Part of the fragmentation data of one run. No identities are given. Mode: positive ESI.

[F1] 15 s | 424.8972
Abundant, 33-100%: 90.9768; 220.9348. Less abundant, 8-33%: 288.9216. Low abundance, 0-8%: 148.0257; 227.8507; 262.8904.

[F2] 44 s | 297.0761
Abundant, 33-100%: 84.9598; 297.0762. Less abundant, 8-33%: 102.9700; 275.0995; 279.0646. Low abundance, 0-8%: 88.9528.

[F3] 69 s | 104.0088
Abundant, 33-100%: 97.0077. Less abundant, 8-33%: 60.9870; 78.9973; 99.0032. Low abundance, 0-8%: 56.9653; 58.0657; 62.9295; 84.9598.

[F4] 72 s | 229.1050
Abundant, 33-100%: 229.1050. Less abundant, 8-33%: 100.1124; 101.1156. Low abundance, 0-8%: 57.9321; 60.9055; 66.0647; 92.9875; 130.0116; 158.8726.

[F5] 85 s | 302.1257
Abundant, 33-100%: 279.1097. Less abundant, 8-33%: 70.0655; 162.0307; 180.0413; 302.1246. Low abundance, 0-8%: 151.1225; 278.1179; 279.0794; 280.1113; 297.1196.

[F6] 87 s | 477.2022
Abundant, 33-100%: 84.9598; 299.0915; 317.1020. Less abundant, 8-33%: 271.0969; 281.0805; 289.1071. Low abundance, 0-8%: 102.9704; 253.0863; 300.0955; 322.1084.

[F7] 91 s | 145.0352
Abundant, 33-100%: 122.0193. Low abundance, 0-8%: 56.9653; 71.0495; 78.9971; 84.9600; 97.0077; 98.0963; 104.0087; 131.0599; 136.0519.

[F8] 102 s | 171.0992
Abundant, 33-100%: 130.9664; 148.9771. Less abundant, 8-33%: 89.9398; 107.9504; 125.9609; 171.0995. Low abundance, 0-8%: 58.0655; 71.9299; 72.0447; 109.1016.

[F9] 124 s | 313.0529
Abundant, 33-100%: 255.0649; 285.0580; 303.0686. Less abundant, 8-33%: 84.9598; 237.0546; 273.0757; 313.0535. Low abundance, 0-8%: 181.0834; 286.0611; 303.1037.

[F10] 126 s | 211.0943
Abundant, 33-100%: 123.0417; 211.0915. Less abundant, 8-33%: 135.0916; 163.0869. Low abundance, 0-8%: 70.0655; 84.9598; 100.0757; 164.0943; 165.0525; 192.1030.

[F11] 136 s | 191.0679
Abundant, 33-100%: 191.0675. Less abundant, 8-33%: 82.0651; 120.0809; 147.0438; 173.0707. Low abundance, 0-8%: 57.9395; 91.8661.

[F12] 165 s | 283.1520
Abundant, 33-100%: 283.1497. Less abundant, 8-33%: 101.0713. Low abundance, 0-8%: 72.0810; 84.0447; 86.0962; 91.8668; 139.0735; 195.0990; 195.1353; 209.0780.

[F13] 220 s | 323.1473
Abundant, 33-100%: 209.0789; 323.1465. Less abundant, 8-33%: 123.0417. Low abundance, 0-8%: 70.0657; 91.8675; 137.0581; 165.0520; 200.1020; 209.7724; 243.8047.

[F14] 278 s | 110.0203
Abundant, 33-100%: 87.0041. Less abundant, 8-33%: 77.9990; 96.0094. Low abundance, 0-8%: 67.0546; 72.9373; 79.0543; 81.0701; 86.0066; 88.0043; 90.9478.

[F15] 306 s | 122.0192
Abundant, 33-100%: 79.0181; 88.0232. Less abundant, 8-33%: 56.9653; 70.0129; 72.9375; 122.0192. Low abundance, 0-8%: 78.9975; 90.9478; 97.0077; 100.0244.

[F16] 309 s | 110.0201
Abundant, 33-100%: 87.0042. Less abundant, 8-33%: 77.9990; 96.0094. Low abundance, 0-8%: 67.0547; 72.9374; 81.0701; 86.0066; 88.0042; 90.9478.

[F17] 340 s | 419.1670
Abundant, 33-100%: 391.1463. Less abundant, 8-33%: 373.1366; 392.1502; 409.1556. Low abundance, 0-8%: 176.0225; 246.0994; 337.1158; 396.1509; 414.1617.

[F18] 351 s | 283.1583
Abundant, 33-100%: 265.1476; 283.1580. Less abundant, 8-33%: 56.9652. Low abundance, 0-8%: 56.8270; 128.5517; 130.3601; 219.6061.

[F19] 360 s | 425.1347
Abundant, 33-100%: 357.1472. Less abundant, 8-33%: 245.0253; 270.2435; 358.1515. Low abundance, 0-8%: 159.1151; 262.8107; 328.3404.

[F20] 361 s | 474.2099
Abundant, 33-100%: 405.1624. Less abundant, 8-33%: 387.1520; 423.1753. Low abundance, 0-8%: 58.9647; 97.8712; 428.1784.

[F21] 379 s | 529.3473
Abundant, 33-100%: 287.1594; 305.1707. Less abundant, 8-33%: 109.1012; 263.1599. Low abundance, 0-8%: 91.8678; 95.0858; 178.0700; 288.1633; 438.0934; 486.9930.

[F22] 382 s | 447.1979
Abundant, 33-100%: 419.1772. Less abundant, 8-33%: 401.1657; 420.1786; 437.1885. Low abundance, 0-8%: 238.9010; 273.3324; 383.1561; 442.1939.

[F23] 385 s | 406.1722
Abundant, 33-100%: 401.1679. Less abundant, 8-33%: 361.0331; 365.1454; 383.1553. Low abundance, 0-8%: 163.8286; 227.8118.

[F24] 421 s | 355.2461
Abundant, 33-100%: 355.2458. Less abundant, 8-33%: 57.0704; 71.0497; 71.0858; 109.1012; 294.9682. Low abundance, 0-8%: 73.9404; 93.0919.

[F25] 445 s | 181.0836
Abundant, 33-100%: 116.9720. Less abundant, 8-33%: 56.9652; 123.0415; 139.9878. Low abundance, 0-8%: 57.9353; 97.9914; 98.9615; 116.0021; 123.0808; 140.0684.

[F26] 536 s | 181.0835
Abundant, 33-100%: 116.9719. Less abundant, 8-33%: 98.9613; 123.0415; 123.0802; 139.9879. Low abundance, 0-8%: 53.9173; 57.9353; 113.9639; 139.0759; 181.0839.

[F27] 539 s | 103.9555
Abundant, 33-100%: 62.9295. Less abundant, 8-33%: 58.0657. Low abundance, 0-8%: 54.0569; 60.0045; 60.0811.

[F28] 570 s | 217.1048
Abundant, 33-100%: 217.1051. Less abundant, 8-33%: 80.9479. Low abundance, 0-8%: 89.8779; 90.9765; 181.0597.

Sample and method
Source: Pseudomonas psychrophila
Instrument: Q Exactive
Preparation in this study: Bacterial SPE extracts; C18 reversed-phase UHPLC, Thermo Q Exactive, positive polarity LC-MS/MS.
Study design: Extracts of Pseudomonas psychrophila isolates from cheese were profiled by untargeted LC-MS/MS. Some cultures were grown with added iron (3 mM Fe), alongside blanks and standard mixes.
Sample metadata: method: C18 RP, positive, Q Exactive
Dataset: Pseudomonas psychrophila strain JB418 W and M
